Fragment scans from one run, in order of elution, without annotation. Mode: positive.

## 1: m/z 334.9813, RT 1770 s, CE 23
peak_mz:
93.0936,102.0840,102.9691,205.0227,232.8281,236.8396
Int.:
0.533,0.535,0.460,1.000,0.473,0.506

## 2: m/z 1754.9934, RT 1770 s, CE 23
peak_mz:
158.8451,227.8198,236.0311,257.4895,618.5052,632.9644,1109.9523,1724.0511
Int.:
0.811,0.895,0.977,0.836,0.870,0.876,0.909,1.000

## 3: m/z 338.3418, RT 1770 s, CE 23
peak_mz:
67.0972,84.9560,98.9436,189.0601,338.3430
Int.:
0.281,0.321,0.259,0.265,1.000

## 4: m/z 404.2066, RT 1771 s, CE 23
peak_mz:
55.4788,57.7352,61.5330,70.7064,78.1033,89.1513,151.7605,159.4354,177.2936,194.6115,218.3870
Int.:
0.939,0.897,0.901,0.868,0.938,0.801,0.862,0.904,0.797,1.000,0.932

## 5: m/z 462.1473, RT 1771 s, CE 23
peak_mz:
161.9844,173.9349,225.0969,276.3214,364.9940,441.6884
Int.:
0.833,0.855,0.871,1.000,0.984,0.972

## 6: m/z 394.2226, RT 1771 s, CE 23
peak_mz:
60.6806,63.8614,92.0643,117.4665,271.3260
Int.:
0.799,1.000,0.827,0.752,0.741

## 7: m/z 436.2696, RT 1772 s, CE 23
peak_mz:
58.0400,73.0023,129.0820,203.0703,265.9737,328.2189
Int.:
1.000,0.908,0.845,0.779,0.906,0.950

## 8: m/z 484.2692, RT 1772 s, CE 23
peak_mz:
90.8907,95.9603,152.9547,186.9449,195.0110,253.1619,321.0123,484.2753
Int.:
0.852,0.829,0.961,0.757,0.725,0.752,0.848,1.000

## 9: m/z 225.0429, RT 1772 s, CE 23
peak_mz:
50.9403,167.8849,218.9291,225.0431
Int.:
0.248,0.237,0.222,1.000

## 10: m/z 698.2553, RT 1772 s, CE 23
peak_mz:
165.0941,169.8137,178.0269,180.8379,202.0889,221.0842,225.0435,230.7834,239.0947,295.1032,299.0626,335.3453,369.1213,489.9503,540.7993
Int.:
0.283,0.252,0.245,0.280,0.561,0.843,0.319,0.265,1.000,0.726,0.340,0.277,0.569,0.297,0.289

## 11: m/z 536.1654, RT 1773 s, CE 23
peak_mz:
58.9547,167.0556,185.0281,281.0512,299.0616,309.2258,405.8350,411.9233,415.0350,503.1060,508.7361
Int.:
0.198,0.245,0.191,0.451,1.000,0.192,0.210,0.234,0.465,0.477,0.187

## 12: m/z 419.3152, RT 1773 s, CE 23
peak_mz:
77.3965,97.2371,118.3686,123.2993,148.7508,190.1023,318.4335,327.5490,409.2942
Int.:
0.891,0.790,0.796,0.924,1.000,0.900,0.761,0.861,0.798

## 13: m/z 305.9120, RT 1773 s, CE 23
peak_mz:
50.0342,64.9776,66.9488,139.0286,190.0302,223.1905
Int.:
0.772,1.000,0.859,0.837,0.795,0.867

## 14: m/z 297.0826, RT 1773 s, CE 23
peak_mz:
61.9852,88.9675,206.8486
Int.:
0.811,0.781,1.000

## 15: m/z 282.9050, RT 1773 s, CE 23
peak_mz:
150.9188,197.7907,277.8736
Int.:
0.879,0.884,1.000

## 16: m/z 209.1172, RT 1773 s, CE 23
peak_mz:
135.0804,209.1173
Int.:
0.703,1.000

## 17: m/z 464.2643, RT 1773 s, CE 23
peak_mz:
83.0293,115.0290,172.1556,177.1209,371.9619,376.9181,388.2637
Int.:
0.851,0.915,0.901,0.864,0.858,0.846,1.000

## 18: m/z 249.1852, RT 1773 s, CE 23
peak_mz:
60.9406,128.8302,153.8301,231.0011,249.1852
Int.:
0.333,0.368,0.313,0.305,1.000

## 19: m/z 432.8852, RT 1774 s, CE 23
peak_mz:
103.9509,112.0999,144.1739,379.2367
Int.:
0.905,1.000,0.869,0.906

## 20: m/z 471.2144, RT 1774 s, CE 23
peak_mz:
70.9575,228.8926,236.2133,395.0602,424.0827,471.2133
Int.:
0.234,0.192,0.203,0.192,0.224,1.000

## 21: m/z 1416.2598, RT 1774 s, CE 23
peak_mz:
198.2135,202.0888,266.1927,394.7682,510.9892,828.8519,1096.9185
Int.:
0.585,1.000,0.694,0.612,0.599,0.699,0.629

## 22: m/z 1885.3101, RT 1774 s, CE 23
peak_mz:
269.2185,422.7231,725.9592,1227.5806
Int.:
0.833,0.756,0.842,1.000

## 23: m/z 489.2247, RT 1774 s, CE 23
peak_mz:
126.8261,202.0889,206.8294,231.8163,400.9863,418.9957,489.2257
Int.:
0.068,0.126,0.067,0.070,0.093,0.101,1.000

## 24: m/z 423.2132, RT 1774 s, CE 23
peak_mz:
50.0445,69.0809,88.9784,284.8199,423.2143
Int.:
0.080,0.076,0.084,0.079,1.000

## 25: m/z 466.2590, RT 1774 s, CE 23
peak_mz:
93.9542,124.1188,133.9357,174.2035,254.1453,325.9742,373.1448
Int.:
0.895,0.839,0.910,0.909,0.875,1.000,0.966

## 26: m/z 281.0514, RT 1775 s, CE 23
peak_mz:
60.0147,62.0256,113.1533,127.0441,135.9876,179.7919,217.8049,281.0514
Int.:
0.351,0.309,0.322,0.357,0.329,0.377,0.361,1.000

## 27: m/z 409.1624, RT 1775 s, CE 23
peak_mz:
118.0912,164.9961,229.9605,318.7936,409.1624
Int.:
0.254,0.247,0.257,0.409,1.000

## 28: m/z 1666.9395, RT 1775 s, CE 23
peak_mz:
368.7719,509.8607,621.0804,835.9465,1166.6608
Int.:
0.968,0.856,1.000,0.870,0.979

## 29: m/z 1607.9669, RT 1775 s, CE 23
peak_mz:
162.4804,163.7414,183.9175,189.5943,205.5796,237.5750,241.3082,267.6375,283.0973,465.3175,800.1912
Int.:
0.816,0.847,0.760,0.956,0.766,0.768,0.964,0.774,0.916,0.914,1.000

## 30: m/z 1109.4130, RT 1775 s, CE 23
peak_mz:
134.8340,147.0310,151.0316,152.1939,330.0967,443.0360,632.5836,1097.7883
Int.:
0.886,0.793,0.757,0.808,1.000,0.757,0.834,0.983

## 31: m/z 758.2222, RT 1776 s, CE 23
peak_mz:
80.9478,149.0448,167.0556,221.0845,225.0435,239.0952,281.0511,295.1031,299.0616,341.0183,355.0697,359.0287,415.0365,429.0884,503.1075,758.2244
Int.:
0.041,0.105,0.084,0.142,0.071,0.150,0.206,0.071,1.000,0.105,0.451,0.286,0.401,0.510,0.544,0.062

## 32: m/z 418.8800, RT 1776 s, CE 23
peak_mz:
55.9530,57.0758,98.0821,106.0428,137.1458,141.9580,204.8215
Int.:
0.737,0.826,1.000,0.826,0.813,0.811,0.981

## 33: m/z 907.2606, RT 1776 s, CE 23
peak_mz:
146.0120,183.9239,296.3668,355.0700,416.7747
Int.:
0.836,0.745,0.866,1.000,0.902

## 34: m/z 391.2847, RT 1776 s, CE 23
peak_mz:
88.9781,106.0996,187.1678,212.0107,219.8279,270.2211,332.3520
Int.:
0.861,0.980,1.000,0.804,0.763,0.833,0.985

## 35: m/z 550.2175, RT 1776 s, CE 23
peak_mz:
62.3989,81.3211,88.9781,95.5565,115.5127,214.8296
Int.:
1.000,0.696,0.879,0.764,0.650,0.772

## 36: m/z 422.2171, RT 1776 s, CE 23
peak_mz:
84.8961,151.8417,269.1056,395.3479
Int.:
0.865,0.851,1.000,0.839

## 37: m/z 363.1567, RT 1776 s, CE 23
peak_mz:
55.0043,91.9671,156.9244,186.0656,213.8610,233.0546,337.3780,350.7049,363.1579
Int.:
0.185,0.180,0.238,0.172,0.162,0.546,0.201,0.176,1.000

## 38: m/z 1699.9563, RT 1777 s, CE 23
peak_mz:
294.1199,350.9312,816.0070,831.6906,1028.6283
Int.:
0.754,0.689,0.805,1.000,0.912

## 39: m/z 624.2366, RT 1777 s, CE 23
peak_mz:
70.9103,140.8959,149.0458,163.1254,239.0952,250.3029,254.2125,364.0577,399.6816,568.9197
Int.:
0.508,0.521,0.538,0.466,1.000,0.437,0.549,0.516,0.518,0.573

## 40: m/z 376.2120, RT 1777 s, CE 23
peak_mz:
54.0574,158.9510,178.8024,214.8201,239.1698
Int.:
1.000,0.754,0.872,0.769,0.844

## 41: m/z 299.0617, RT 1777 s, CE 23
peak_mz:
155.8754,164.9525,189.7914,213.1797,248.2030,263.1292,267.1615,299.0624
Int.:
0.600,0.729,0.645,0.635,0.578,0.669,0.581,1.000

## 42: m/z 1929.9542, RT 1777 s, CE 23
peak_mz:
218.2791,687.3567,794.8162,847.3922,927.7974,1540.3921,1812.8514
Int.:
0.664,0.829,0.731,0.748,0.704,1.000,0.790

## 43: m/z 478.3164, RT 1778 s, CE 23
peak_mz:
56.9943,113.8718,134.0662,171.9026,182.8562,198.9580,215.2158,399.7161
Int.:
0.953,0.905,1.000,0.740,0.744,0.939,0.783,0.891

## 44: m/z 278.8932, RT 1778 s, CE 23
peak_mz:
52.9793,135.8635,137.1393,166.8377,180.1688
Int.:
0.842,0.962,0.888,0.845,1.000

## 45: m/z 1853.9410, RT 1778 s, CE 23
peak_mz:
159.5620,206.3424,236.9674,280.2953,352.0705,409.1185,465.5661,611.9168,613.5488,656.4839,660.5869,756.9199,1585.2177
Int.:
0.803,0.747,0.927,0.857,0.872,0.932,0.860,0.809,0.817,1.000,0.873,0.921,0.907

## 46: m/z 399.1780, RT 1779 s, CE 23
peak_mz:
73.9843,79.0349,175.1103,177.8041,188.8839,332.7916,399.1776
Int.:
0.022,0.023,0.026,0.027,0.021,0.026,1.000

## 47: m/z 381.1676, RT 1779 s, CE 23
peak_mz:
256.2070,340.3541,359.7223,381.1674
Int.:
0.047,0.045,0.045,1.000

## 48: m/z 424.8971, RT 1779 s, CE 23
peak_mz:
61.0072,75.0420,169.9796,177.8360
Int.:
1.000,0.939,0.869,0.997

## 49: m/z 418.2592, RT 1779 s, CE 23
peak_mz:
63.9893,81.9747,85.9057,91.8918,316.1026,350.8913
Int.:
0.518,0.563,0.547,0.582,0.583,1.000

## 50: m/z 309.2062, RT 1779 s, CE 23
peak_mz:
59.2588,66.4104,165.0766,166.7135,274.6650
Int.:
0.922,0.984,0.918,0.904,1.000

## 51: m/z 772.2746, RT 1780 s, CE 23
peak_mz:
80.9479,91.9665,126.0477,188.8872,239.0956,321.7395,369.1226,457.4933,703.9456
Int.:
0.744,0.724,0.738,0.621,1.000,0.683,0.914,0.755,0.666

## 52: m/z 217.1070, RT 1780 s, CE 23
peak_mz:
49.0060,155.0704,203.0851,217.1061
Int.:
0.138,0.335,0.858,1.000

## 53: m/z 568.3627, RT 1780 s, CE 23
peak_mz:
70.0645,156.3099,247.4087,329.0349,512.2825
Int.:
0.986,0.889,1.000,0.880,0.844

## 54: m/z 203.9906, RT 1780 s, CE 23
peak_mz:
88.9782,150.0822,203.9904
Int.:
0.199,0.138,1.000

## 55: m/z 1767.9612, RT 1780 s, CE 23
peak_mz:
151.4533,194.9391,200.1705,207.9049,208.1538,245.5532,248.4237,270.6943,295.0309,302.8451,494.0958,494.1928,655.3601,665.9919,1444.7190
Int.:
0.874,0.883,0.868,0.824,0.765,0.814,0.998,1.000,0.816,0.875,0.822,0.956,0.801,0.801,0.981

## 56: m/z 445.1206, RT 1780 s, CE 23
peak_mz:
109.8829,193.1069,359.0282,441.9045
Int.:
0.850,0.767,1.000,0.962

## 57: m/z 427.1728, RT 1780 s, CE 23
peak_mz:
61.9021,180.9135,307.7127,406.3360,427.1714
Int.:
0.151,0.155,0.165,0.156,1.000

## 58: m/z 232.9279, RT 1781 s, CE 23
peak_mz:
66.0291,75.0466,88.9782,125.0660,140.0352,140.9220,157.8924,193.0049
Int.:
0.573,0.639,1.000,0.763,0.644,0.694,0.754,0.775

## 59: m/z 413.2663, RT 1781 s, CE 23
peak_mz:
71.0492,104.0661,156.9731,384.3784,413.2653
Int.:
0.205,0.169,0.200,0.201,1.000

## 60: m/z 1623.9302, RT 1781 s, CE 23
peak_mz:
228.9321,352.0558,726.6694
Int.:
1.000,0.763,0.871

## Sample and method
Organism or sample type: Homo sapiens
Mass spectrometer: Thermo Orbitrap Exploris 240
Preparation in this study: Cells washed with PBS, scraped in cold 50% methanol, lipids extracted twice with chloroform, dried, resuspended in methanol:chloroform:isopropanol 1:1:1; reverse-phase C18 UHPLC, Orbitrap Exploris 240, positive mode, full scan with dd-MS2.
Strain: HFF-hTERT fibroblasts
Time: 24 hours post infection
Material: cultured fibroblast cells
Treatment: mock infection
Project: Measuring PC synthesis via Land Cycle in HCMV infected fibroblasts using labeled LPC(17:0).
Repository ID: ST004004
